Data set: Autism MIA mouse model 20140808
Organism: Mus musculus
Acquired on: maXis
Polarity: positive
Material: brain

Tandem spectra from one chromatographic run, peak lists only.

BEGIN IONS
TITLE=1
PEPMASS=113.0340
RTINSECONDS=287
113.0352 100
END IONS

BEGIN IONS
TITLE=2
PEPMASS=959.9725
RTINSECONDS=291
341.9734 20
467.9345 21
514.1438 19
523.9926 22
528.7280 19
533.4938 23
571.4869 21
614.1463 22
641.5297 25
660.5145 21
751.5728 19
754.1043 20
786.9722 19
959.9801 100
END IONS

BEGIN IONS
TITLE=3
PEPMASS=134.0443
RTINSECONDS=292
90.0543 98
110.0340 85
111.0203 70
114.9664 42
117.0309 55
119.0361 89
128.0045 43
129.9851 74
132.0769 100
END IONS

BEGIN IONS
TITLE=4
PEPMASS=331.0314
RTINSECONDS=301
113.0324 49
153.0350 64
170.9682 44
177.0534 42
186.9853 67
193.0191 42
198.9791 64
203.0193 45
209.0525 43
210.9630 42
241.0043 100
259.0155 89
260.0019 42
277.0264 50
END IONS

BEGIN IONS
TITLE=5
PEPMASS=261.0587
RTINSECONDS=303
144.0007 34
159.0002 31
173.0572 30
174.0090 33
177.0164 30
178.0118 55
180.0186 34
183.0244 31
188.9987 31
191.0298 50
192.0067 32
212.0157 37
219.0171 32
261.0557 100
END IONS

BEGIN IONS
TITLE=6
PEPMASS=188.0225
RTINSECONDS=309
78.0026 43
108.0197 46
123.0147 100
128.9872 56
130.9982 46
131.9832 51
134.9719 43
140.9318 50
143.0239 49
148.0009 57
156.0145 46
162.9879 45
181.9713 43
183.0082 46
END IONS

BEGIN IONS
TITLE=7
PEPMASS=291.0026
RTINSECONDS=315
91.0458 48
139.0208 54
152.0545 69
157.0252 47
173.0126 63
174.9508 47
199.0155 59
200.9923 58
201.0033 54
218.0225 100
218.9801 48
225.0299 48
226.9879 48
234.9536 51
END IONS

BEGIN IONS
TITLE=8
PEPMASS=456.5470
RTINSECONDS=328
130.0534 31
167.1033 31
255.9873 31
259.0068 31
261.0599 100
264.0576 38
278.9443 36
301.9845 33
326.9519 37
346.0378 33
359.0675 43
386.8968 33
399.0371 36
417.0416 36
END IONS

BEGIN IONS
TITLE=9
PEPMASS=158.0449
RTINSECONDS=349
71.9096 37
91.0098 47
102.0533 47
106.9897 100
109.0306 46
109.9878 42
110.9689 52
111.9463 42
123.0107 43
125.0277 85
128.9873 63
136.9312 47
144.0293 47
146.9988 38
END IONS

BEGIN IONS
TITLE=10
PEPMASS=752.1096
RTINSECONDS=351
198.0367 19
287.9834 46
308.0957 16
402.0118 66
403.0162 18
420.0221 39
436.0227 16
438.0370 24
476.7203 16
489.5286 24
559.5192 16
577.0582 100
578.0621 41
580.0469 16
END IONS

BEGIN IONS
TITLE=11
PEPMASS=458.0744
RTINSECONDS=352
137.0421 46
151.8919 34
152.0573 100
154.0635 29
197.0653 32
224.0140 29
257.0638 51
289.0336 30
305.9609 32
310.0369 29
317.0116 31
351.0419 36
358.0132 36
365.0179 36
END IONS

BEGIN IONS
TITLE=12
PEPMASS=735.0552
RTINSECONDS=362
272.9666 42
292.9138 36
352.9481 36
401.9778 39
405.0179 48
485.9819 38
506.8611 40
574.0139 37
581.0289 49
604.5247 42
609.4460 46
623.0400 36
643.0062 37
735.0493 100
END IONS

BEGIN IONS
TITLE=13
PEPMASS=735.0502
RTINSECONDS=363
136.9308 26
137.0424 33
152.0583 37
272.9634 38
349.0418 30
384.1552 26
386.9973 29
405.0113 100
410.4089 28
446.9935 28
591.6689 29
660.2681 28
677.8841 27
735.0440 62
END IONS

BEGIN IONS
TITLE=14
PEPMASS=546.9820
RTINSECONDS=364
130.0499 32
137.0466 100
138.0500 38
322.0832 32
346.0038 34
358.0049 38
369.9965 33
371.0316 44
387.0179 32
421.0146 37
443.0044 38
457.5100 35
459.0126 40
518.0460 32
END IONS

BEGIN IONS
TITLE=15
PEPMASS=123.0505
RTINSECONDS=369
50.9145 19
97.9886 38
104.9969 30
106.0232 23
121.0619 26
123.0531 100
END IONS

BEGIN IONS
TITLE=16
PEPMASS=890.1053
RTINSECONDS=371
137.0494 81
349.0526 100
350.9897 37
483.0144 44
682.8541 35
697.0998 97
698.1061 53
717.9575 42
719.0606 39
726.5612 42
735.0501 64
793.0027 39
814.5090 40
877.0991 40
END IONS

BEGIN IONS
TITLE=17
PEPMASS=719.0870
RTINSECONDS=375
137.0459 50
234.9927 42
242.1893 26
312.1233 25
349.0471 35
371.0320 100
372.0329 34
546.3380 34
551.5372 28
553.0887 30
585.0045 28
642.8193 29
697.0776 39
719.0878 47
END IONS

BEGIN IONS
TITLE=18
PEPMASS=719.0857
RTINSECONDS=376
137.0440 42
159.0250 47
322.0407 20
371.0338 100
386.9986 21
475.9863 23
504.1559 20
544.0211 20
555.0404 25
561.0085 29
584.9942 34
603.0123 21
629.0596 19
719.0751 37
END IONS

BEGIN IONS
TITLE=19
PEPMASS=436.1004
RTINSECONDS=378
137.0472 100
145.0092 48
156.0765 46
188.0429 46
204.9954 46
207.2221 43
218.9829 46
229.0296 72
240.9870 53
283.9746 43
288.9352 43
307.0621 76
350.9707 44
371.9961 46
END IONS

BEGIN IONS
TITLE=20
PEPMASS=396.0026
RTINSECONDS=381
137.0395 31
159.0274 41
193.0079 16
221.0238 16
261.0566 100
261.0888 18
282.9702 16
318.9898 38
337.9950 16
345.1058 17
348.0339 17
367.0537 17
369.9203 16
381.9799 16
END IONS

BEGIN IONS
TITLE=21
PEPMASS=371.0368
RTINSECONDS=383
120.9654 39
137.0464 68
182.0835 42
192.9962 31
197.0068 31
200.9719 44
216.9815 32
229.0239 34
234.9986 100
250.9949 31
298.9594 31
333.9464 30
334.9761 49
342.9857 30
END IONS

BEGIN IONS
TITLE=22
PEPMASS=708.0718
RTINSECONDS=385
83.8875 34
137.0433 32
153.0630 36
204.0883 38
223.0358 33
273.9749 34
290.9769 43
306.0073 34
386.8535 38
426.5043 38
502.0644 33
552.5186 36
576.0499 33
708.0756 100
END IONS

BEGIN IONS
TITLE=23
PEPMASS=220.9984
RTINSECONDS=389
137.0457 100
149.0162 24
156.0197 39
160.0312 19
167.0363 20
174.9896 72
180.0130 21
181.9766 19
182.0168 26
193.0024 88
200.0230 20
202.9876 21
211.0114 24
220.9979 43
END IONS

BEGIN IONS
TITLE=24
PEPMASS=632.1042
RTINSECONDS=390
137.0441 75
186.0023 48
224.0317 38
273.0850 51
322.0447 44
327.0804 46
339.0634 37
358.0888 39
360.0128 42
395.0666 37
428.0497 37
496.0648 100
497.0586 51
536.9944 42
END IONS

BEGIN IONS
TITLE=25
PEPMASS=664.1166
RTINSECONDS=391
49.9304 35
102.0593 33
137.0404 100
170.0420 49
281.0504 52
344.0570 55
345.0589 51
395.0520 56
395.4621 32
426.5003 32
427.4988 44
428.0334 32
507.5193 33
508.0346 32
END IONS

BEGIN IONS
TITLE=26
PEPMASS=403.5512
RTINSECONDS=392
137.0442 100
184.0316 22
211.0148 24
221.0297 21
268.0466 24
272.9691 25
309.9594 23
329.0373 23
352.9216 35
360.0226 26
361.0510 21
372.0020 21
378.0110 30
378.0374 28
END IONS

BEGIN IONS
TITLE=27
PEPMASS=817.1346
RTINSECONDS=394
360.0210 48
452.0107 31
454.0294 35
467.1130 30
476.9716 31
480.9883 31
525.5500 34
543.0476 36
548.0031 35
548.0496 34
611.5139 32
681.0889 76
681.0997 100
747.4784 38
END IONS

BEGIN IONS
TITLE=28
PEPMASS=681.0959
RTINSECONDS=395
186.0254 42
300.0181 38
316.0742 38
332.9949 41
360.0308 55
361.0472 37
378.0345 41
425.0482 37
443.0222 37
463.0056 37
540.9143 38
611.0674 47
681.0889 80
681.0947 100
END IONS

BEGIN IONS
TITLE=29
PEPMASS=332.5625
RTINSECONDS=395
124.9966 37
136.9777 36
137.0429 56
181.0258 69
194.0483 34
219.0274 37
236.0198 100
266.0843 38
285.0281 35
288.0305 34
302.0675 35
310.0544 92
317.0177 38
317.0377 40
END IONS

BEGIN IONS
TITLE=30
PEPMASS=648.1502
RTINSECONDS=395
108.0631 11
137.0465 34
170.0428 15
198.0414 11
215.0139 14
272.0532 12
286.0550 12
322.0795 14
327.0794 100
328.0867 14
343.0406 12
344.0566 35
444.0314 11
515.0258 11
END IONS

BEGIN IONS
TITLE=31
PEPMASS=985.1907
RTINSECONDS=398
338.7090 30
343.0390 42
344.0584 100
379.0523 25
467.0582 28
535.0841 25
576.5043 26
664.1105 73
665.1346 45
670.1632 27
670.7965 27
681.1060 37
740.0344 29
921.9982 40
END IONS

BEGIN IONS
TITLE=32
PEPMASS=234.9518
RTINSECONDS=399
105.1194 59
125.9835 55
131.0576 53
136.0625 56
138.0412 52
142.0200 51
150.0548 49
162.9552 52
168.0431 52
177.9545 52
193.0057 69
198.9245 56
209.0069 62
234.9528 100
END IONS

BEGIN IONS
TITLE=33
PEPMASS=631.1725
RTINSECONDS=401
198.0420 12
220.0381 11
305.0947 16
307.1011 12
316.0250 11
322.0771 16
327.0792 100
328.0760 14
457.0692 10
496.0601 18
497.0653 12
512.0623 12
534.0184 14
534.5469 11
END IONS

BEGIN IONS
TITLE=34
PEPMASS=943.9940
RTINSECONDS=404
147.0880 29
148.0567 24
175.0088 26
305.0974 61
343.0527 27
344.0483 37
362.0352 27
523.0147 24
626.1648 24
648.1194 25
675.0100 27
685.1790 26
730.7428 27
943.9935 100
END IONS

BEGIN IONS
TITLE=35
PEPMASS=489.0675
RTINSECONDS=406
186.0024 49
188.0239 52
196.0114 46
286.0488 62
304.0646 62
305.1097 78
322.0778 50
327.0847 74
341.0642 47
360.0221 98
367.0921 50
378.0298 100
378.0806 47
391.0300 53
END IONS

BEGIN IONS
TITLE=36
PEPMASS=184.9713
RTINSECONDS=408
99.9747 42
124.9797 52
125.0519 46
125.9988 44
128.0403 53
137.0784 42
138.1552 42
141.0214 54
142.9833 100
143.8382 44
158.0051 74
161.0692 57
164.0379 43
182.0489 42
END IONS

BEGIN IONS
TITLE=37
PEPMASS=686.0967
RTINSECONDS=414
152.0560 35
207.9900 46
212.0242 40
219.0498 36
254.9922 44
305.1195 37
322.0909 39
362.0361 36
366.0346 71
366.0996 100
379.0787 36
388.0981 39
424.4576 37
470.0746 40
END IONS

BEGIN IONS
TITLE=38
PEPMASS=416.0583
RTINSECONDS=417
130.0495 76
144.1390 56
157.9777 52
159.0260 52
204.0193 56
270.0167 52
316.0244 50
343.9987 56
345.4127 60
349.0371 100
352.0378 62
360.0124 73
376.0495 67
378.0386 55
END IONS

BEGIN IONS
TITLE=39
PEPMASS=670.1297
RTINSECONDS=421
171.0487 27
251.0324 25
280.7237 29
305.0928 39
344.0577 62
345.0603 69
346.0597 100
348.0721 25
350.0663 32
483.5126 28
507.0749 27
512.0713 77
512.5667 38
667.1081 88
END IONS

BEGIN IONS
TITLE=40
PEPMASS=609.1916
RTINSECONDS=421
148.0594 100
149.0648 28
291.0549 26
305.0933 61
306.0883 29
344.0515 76
346.0583 29
476.5073 33
526.9964 29
540.5439 28
541.0202 27
545.5577 36
546.5520 31
548.5202 29
END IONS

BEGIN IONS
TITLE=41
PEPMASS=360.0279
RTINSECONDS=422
112.0535 20
118.1111 19
133.0452 19
212.0224 24
228.0826 27
229.0316 43
231.0816 32
237.0398 24
273.0144 20
334.9822 21
336.9767 19
343.0455 51
351.0154 21
360.0281 100
END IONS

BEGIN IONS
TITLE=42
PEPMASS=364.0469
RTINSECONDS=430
144.0268 97
148.0694 50
152.0582 71
153.9939 46
154.0437 45
210.0427 47
217.0600 49
227.0569 52
246.0481 48
272.0333 100
296.0839 52
331.0128 46
341.0584 53
358.7245 75
END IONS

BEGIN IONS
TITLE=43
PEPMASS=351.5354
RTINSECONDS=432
88.0428 36
121.9298 42
136.0613 100
137.0462 61
137.0680 59
159.9885 36
160.9785 38
172.0071 42
212.0597 41
220.0259 45
243.9937 35
260.9903 36
336.9943 36
343.9913 35
END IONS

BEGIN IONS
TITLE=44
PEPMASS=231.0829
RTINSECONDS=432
115.9578 35
125.9877 39
136.9357 66
139.0004 35
142.0861 41
169.0128 38
169.0169 38
184.9863 51
185.0149 35
186.0035 46
202.9848 51
218.0395 43
229.1546 45
231.0830 100
END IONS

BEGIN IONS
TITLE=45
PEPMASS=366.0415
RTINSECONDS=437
75.9216 53
117.9837 46
136.0686 45
152.0537 100
179.0487 73
210.0456 51
212.0475 77
262.0319 78
283.0073 50
293.9971 53
321.0463 52
321.9947 47
346.0317 48
366.0462 76
END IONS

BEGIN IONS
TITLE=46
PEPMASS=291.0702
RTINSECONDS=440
102.0552 42
132.0978 41
136.0552 38
149.0259 44
158.9965 34
159.0256 100
161.0592 37
169.0262 47
181.9873 37
214.9702 38
231.0774 45
244.0651 33
274.0670 33
284.7626 37
END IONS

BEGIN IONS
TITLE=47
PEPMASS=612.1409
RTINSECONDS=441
130.0476 36
137.0499 29
148.0616 46
158.0382 46
159.0273 31
170.0463 32
186.0089 30
287.0771 36
291.0653 100
344.0562 72
348.0340 52
348.0636 41
523.0642 36
584.0040 32
END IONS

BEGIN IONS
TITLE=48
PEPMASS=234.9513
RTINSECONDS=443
91.0534 39
118.9143 45
132.1066 45
154.9514 53
162.0754 42
182.9867 40
183.9914 39
184.9718 61
194.9967 46
211.0150 45
216.0476 42
216.9433 45
221.0359 42
234.9514 100
END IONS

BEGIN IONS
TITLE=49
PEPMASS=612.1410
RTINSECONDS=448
159.0275 100
215.0182 46
240.0119 38
291.0781 92
292.0732 46
305.1248 40
306.1078 44
322.0786 54
342.0802 41
344.0538 65
449.9506 48
513.0806 40
531.0352 44
579.0082 40
END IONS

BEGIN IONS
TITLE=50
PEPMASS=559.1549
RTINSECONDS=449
132.0975 35
152.0537 41
156.0220 36
159.0262 93
166.0794 40
196.0756 45
261.0677 34
261.1705 35
291.0680 100
315.9010 48
327.0779 38
347.0373 36
350.0182 35
512.0911 37
END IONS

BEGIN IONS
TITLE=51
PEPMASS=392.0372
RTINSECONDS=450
142.0199 46
181.0015 44
183.0675 41
198.0016 54
212.0566 46
236.0347 46
256.0338 87
287.9597 41
305.9401 50
313.9990 41
337.6520 44
346.0369 100
361.0508 41
374.0301 73
END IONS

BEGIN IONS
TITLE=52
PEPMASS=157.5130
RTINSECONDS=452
106.9662 46
106.9922 100
110.0149 40
115.9657 89
116.9299 36
118.9685 40
124.9674 48
127.9775 43
132.0586 52
133.0362 37
133.9795 51
134.9439 54
135.0275 42
143.9768 44
END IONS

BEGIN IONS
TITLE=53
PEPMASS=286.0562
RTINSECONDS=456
95.9815 26
121.9914 26
135.0297 33
144.0079 29
152.0555 100
153.0374 24
154.0488 29
196.0146 36
213.0187 24
215.8811 33
231.9885 24
240.0438 26
243.1592 24
263.0178 34
END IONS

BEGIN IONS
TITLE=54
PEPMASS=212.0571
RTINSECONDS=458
97.9592 53
102.0494 54
109.9670 52
109.9869 54
124.9736 51
125.9848 52
132.1029 54
133.9783 100
153.9551 50
170.0311 53
172.0318 58
177.0404 51
181.0349 90
204.0148 47
END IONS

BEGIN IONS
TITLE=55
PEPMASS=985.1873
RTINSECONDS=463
137.0476 26
344.0544 100
361.0551 30
587.1567 27
664.1102 92
665.1241 78
666.1320 34
667.1100 69
667.1517 26
681.0670 35
712.5763 28
734.9904 30
743.9611 26
850.0515 31
END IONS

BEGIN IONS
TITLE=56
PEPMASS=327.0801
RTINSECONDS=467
137.0421 17
153.0377 14
170.0418 15
173.0233 8
180.0247 10
198.0371 13
216.9927 10
239.9882 9
248.9817 11
249.9971 10
288.9322 8
291.0112 8
309.0713 11
327.0800 100
END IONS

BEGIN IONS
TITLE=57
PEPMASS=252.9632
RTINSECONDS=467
133.9736 17
153.0429 28
158.0128 16
165.0252 16
173.0271 17
193.0049 20
197.9399 15
198.9284 51
200.0352 19
211.0237 18
216.9406 47
234.9485 100
236.9478 26
250.9664 16
END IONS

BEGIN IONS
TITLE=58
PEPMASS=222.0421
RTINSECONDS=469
96.9951 48
134.9417 34
149.9892 33
158.0302 68
158.9941 32
170.9995 32
175.0824 79
180.8973 35
180.9485 37
181.0274 50
184.9758 48
188.0130 40
190.0175 100
199.0355 35
END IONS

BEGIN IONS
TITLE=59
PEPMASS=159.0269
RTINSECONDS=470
76.1001 35
92.9894 30
105.0028 33
106.9885 87
114.0056 100
123.0112 85
124.9741 31
132.0140 78
133.9796 98
134.9392 65
135.0300 57
141.0227 39
142.9847 62
144.0196 32
END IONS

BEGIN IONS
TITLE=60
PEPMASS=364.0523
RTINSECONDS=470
137.0420 67
150.0754 100
152.0584 66
161.0945 41
174.0277 47
193.0052 56
220.0199 41
232.0336 45
256.0454 43
282.0092 48
311.8704 41
313.9738 41
337.9878 43
346.0363 83
END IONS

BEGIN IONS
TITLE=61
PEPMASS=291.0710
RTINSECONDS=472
136.0141 12
148.0035 13
157.0458 23
159.0259 100
191.9958 13
198.9289 15
218.9980 14
242.0815 14
243.2368 16
246.0496 13
251.9472 14
261.9778 15
265.9904 15
291.0688 48
END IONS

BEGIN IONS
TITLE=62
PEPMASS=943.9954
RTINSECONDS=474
138.0457 24
153.0387 21
269.0853 28
344.0694 21
360.0255 21
507.0632 39
524.4668 22
558.9869 22
585.4765 21
697.6234 24
761.9012 22
869.0742 23
932.0065 21
943.9889 100
END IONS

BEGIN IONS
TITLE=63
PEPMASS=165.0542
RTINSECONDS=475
95.9931 50
97.9561 50
105.0021 97
106.9662 53
114.0065 49
116.9321 50
123.0151 50
124.9736 53
125.9855 76
133.9792 81
134.9425 100
135.0279 97
138.0222 50
142.9888 50
END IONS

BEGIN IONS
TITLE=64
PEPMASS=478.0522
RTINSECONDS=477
137.0424 100
224.0377 45
277.0179 43
291.0709 58
300.9658 42
303.0529 45
303.9918 45
328.9575 46
341.0657 39
357.0242 39
360.0136 47
378.0374 44
384.9356 39
438.0095 39
END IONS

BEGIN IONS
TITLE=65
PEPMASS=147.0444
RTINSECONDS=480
95.9971 46
105.0011 38
106.9611 35
114.0072 43
115.9665 79
123.0138 50
124.9699 36
125.0188 36
130.0062 48
132.0245 80
133.9744 100
134.9426 36
136.0299 38
142.9855 40
END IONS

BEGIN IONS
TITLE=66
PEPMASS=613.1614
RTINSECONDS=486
146.0289 41
231.0399 100
307.0019 41
355.0821 56
373.0637 41
396.0559 41
405.0537 39
484.1135 54
513.0106 42
516.4554 41
526.5680 41
539.0615 39
604.0880 42
613.1523 92
END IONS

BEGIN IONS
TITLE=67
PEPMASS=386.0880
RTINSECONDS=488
113.0344 20
154.0313 19
162.9067 23
174.9944 19
192.9942 19
195.0327 19
230.9566 23
238.9664 22
253.8758 20
267.0535 100
273.0475 20
307.0956 23
322.0302 22
326.0540 23
END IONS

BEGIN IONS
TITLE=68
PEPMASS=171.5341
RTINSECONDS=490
110.9742 38
116.9304 100
124.9832 55
133.0460 44
136.9382 56
140.9555 44
142.9883 52
150.9855 85
152.9520 81
153.9501 46
160.0264 49
162.0096 43
163.9618 45
169.0238 91
END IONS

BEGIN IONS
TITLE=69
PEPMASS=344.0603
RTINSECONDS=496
132.0951 29
168.9927 41
191.0296 28
214.9937 28
215.0170 54
226.0243 28
226.9743 28
245.9982 36
274.3437 28
298.9727 31
301.0323 33
324.0244 35
329.0296 42
344.0589 100
END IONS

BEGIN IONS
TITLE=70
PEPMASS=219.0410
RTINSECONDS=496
109.0783 35
112.9943 32
113.0353 46
133.0155 35
133.0430 27
156.9810 100
166.9156 26
168.9935 29
174.9966 59
181.0304 35
182.0330 32
192.9975 26
210.0341 27
214.9966 29
END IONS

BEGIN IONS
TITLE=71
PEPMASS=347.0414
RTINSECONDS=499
132.0975 36
137.0428 100
150.9783 74
158.0178 33
185.9792 33
199.0465 35
212.9199 33
216.0154 33
222.0333 36
283.0240 37
303.0219 40
327.0741 38
329.0244 44
347.0374 63
END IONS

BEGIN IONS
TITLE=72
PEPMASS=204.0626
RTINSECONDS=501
115.0337 38
137.0568 42
151.0262 39
156.9757 46
159.0669 44
160.0238 100
160.9407 36
166.9585 66
168.9876 65
169.0268 41
169.9480 39
174.9878 47
184.9699 54
192.0057 33
END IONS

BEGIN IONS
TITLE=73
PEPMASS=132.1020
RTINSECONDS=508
86.0964 36
115.9621 30
132.1015 100
END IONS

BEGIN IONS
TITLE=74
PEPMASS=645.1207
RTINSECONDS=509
98.9772 19
132.0997 18
137.0435 37
158.9990 20
174.9929 25
317.0214 20
327.0811 21
339.0269 18
401.0494 100
405.0580 31
420.0772 18
467.0608 34
469.0652 18
557.9818 20
END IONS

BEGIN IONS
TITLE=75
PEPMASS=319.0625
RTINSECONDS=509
137.0425 35
150.9839 35
162.9877 33
170.9889 34
171.9888 33
177.0453 40
203.9917 33
227.0418 33
258.9767 33
262.8535 33
268.0630 34
288.0388 76
296.0803 38
319.0602 100
END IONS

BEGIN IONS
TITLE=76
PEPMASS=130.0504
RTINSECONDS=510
72.3181 84
85.7112 67
105.7868 100
110.9733 84
115.8528 54
117.9317 63
126.4746 74
END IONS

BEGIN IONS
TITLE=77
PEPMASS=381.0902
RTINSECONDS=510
113.0362 65
130.0451 58
199.0714 44
203.0498 100
217.0450 41
245.0694 47
246.0509 43
250.9902 59
262.0479 49
289.0521 49
326.0527 65
327.0515 59
337.3810 51
347.0477 66
END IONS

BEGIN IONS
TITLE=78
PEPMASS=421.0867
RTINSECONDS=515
113.0384 53
136.0692 35
149.9888 36
159.0225 100
174.0735 42
181.9740 39
187.0273 42
214.9995 55
291.0680 88
307.0774 94
324.9987 33
326.0516 40
347.0666 37
355.9655 35
END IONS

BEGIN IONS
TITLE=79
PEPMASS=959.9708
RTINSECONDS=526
152.0636 23
354.7476 18
356.1084 19
364.0282 18
412.2409 15
559.1624 15
580.0616 18
613.1624 16
635.1513 20
651.1099 18
652.1149 14
665.8304 16
737.0620 13
959.9587 100
END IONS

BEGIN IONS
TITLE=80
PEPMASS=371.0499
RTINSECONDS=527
148.0882 47
160.0113 45
174.9990 59
182.9276 60
204.9132 49
220.9935 100
239.0143 54
272.8902 54
272.9362 51
290.9002 51
307.1308 51
308.1317 67
327.2074 47
354.8898 46
END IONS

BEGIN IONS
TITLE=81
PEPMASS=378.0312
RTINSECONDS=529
110.9730 55
137.0439 52
150.0060 64
159.0268 53
231.9370 59
301.3388 54
302.3545 56
304.9150 55
309.0750 64
318.0707 68
319.0633 86
345.0237 100
346.0343 66
378.0356 54
END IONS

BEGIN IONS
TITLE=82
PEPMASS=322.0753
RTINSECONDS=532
130.0539 100
166.0525 84
174.0421 75
176.0330 74
194.0433 42
211.9722 43
223.9337 48
224.0468 48
227.0360 43
231.9369 54
234.9050 42
240.0420 68
283.0341 42
310.9093 44
END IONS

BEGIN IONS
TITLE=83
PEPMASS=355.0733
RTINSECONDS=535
160.0743 41
170.9554 33
221.0011 58
256.9899 100
259.0163 37
263.0378 37
264.0450 36
294.1066 34
295.9167 41
308.9074 47
314.9972 37
316.9837 35
328.9062 34
336.9438 39
END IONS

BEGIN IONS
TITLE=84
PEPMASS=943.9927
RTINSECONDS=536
267.1072 28
269.0757 33
291.0705 52
485.0406 26
542.0207 24
560.1316 22
696.9095 23
818.4705 36
821.9386 23
840.8647 30
852.5990 24
858.2403 29
899.0430 23
943.9857 100
END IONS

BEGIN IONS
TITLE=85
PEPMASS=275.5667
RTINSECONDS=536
140.9863 24
156.9820 44
163.0288 24
163.0624 100
177.9942 26
180.9449 39
192.9945 25
196.9929 24
210.9818 41
213.0827 30
234.9523 82
239.9639 28
259.0221 39
273.0711 27
END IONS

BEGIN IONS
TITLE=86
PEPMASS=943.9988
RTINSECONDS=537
269.0869 17
326.8123 19
406.1796 28
559.2098 18
671.1009 20
724.3936 25
770.5765 26
804.9030 22
816.0493 25
844.9294 23
852.0073 23
884.0283 16
888.9481 19
944.0013 100
END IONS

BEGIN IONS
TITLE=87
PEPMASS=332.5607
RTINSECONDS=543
114.0218 49
141.0263 53
158.0128 60
174.0316 52
174.9922 100
186.1040 59
188.9577 51
234.9532 69
238.0085 55
252.9684 51
259.0346 63
270.9535 69
298.9429 76
316.9579 65
END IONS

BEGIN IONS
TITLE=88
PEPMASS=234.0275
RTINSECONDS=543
137.0522 73
156.9772 100
158.0283 85
166.9671 90
167.0400 86
169.9817 92
170.0024 99
173.0232 79
184.0292 73
198.9268 89
212.0186 92
216.9402 90
221.9356 85
227.0060 73
END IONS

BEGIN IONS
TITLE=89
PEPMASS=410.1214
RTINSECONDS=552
118.8907 26
136.0788 27
138.9711 29
159.0278 100
174.0477 30
192.0181 33
194.9416 28
239.9025 29
291.0745 43
292.0668 47
296.0093 34
317.0193 26
335.0961 29
360.2561 26
END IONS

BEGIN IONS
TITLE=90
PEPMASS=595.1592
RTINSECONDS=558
138.0385 18
212.0185 14
228.0858 15
270.0592 17
291.0638 23
323.0051 19
327.0772 100
360.0325 15
388.4744 20
478.5236 18
513.0713 14
522.5643 20
524.5617 17
530.5402 16
END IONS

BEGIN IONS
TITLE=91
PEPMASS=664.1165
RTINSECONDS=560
186.0096 31
222.0002 28
240.0182 35
281.0468 31
316.0299 24
343.0442 48
344.0588 100
345.0749 25
361.0536 39
361.0794 24
503.5784 39
504.0759 29
514.0543 34
664.1146 89
END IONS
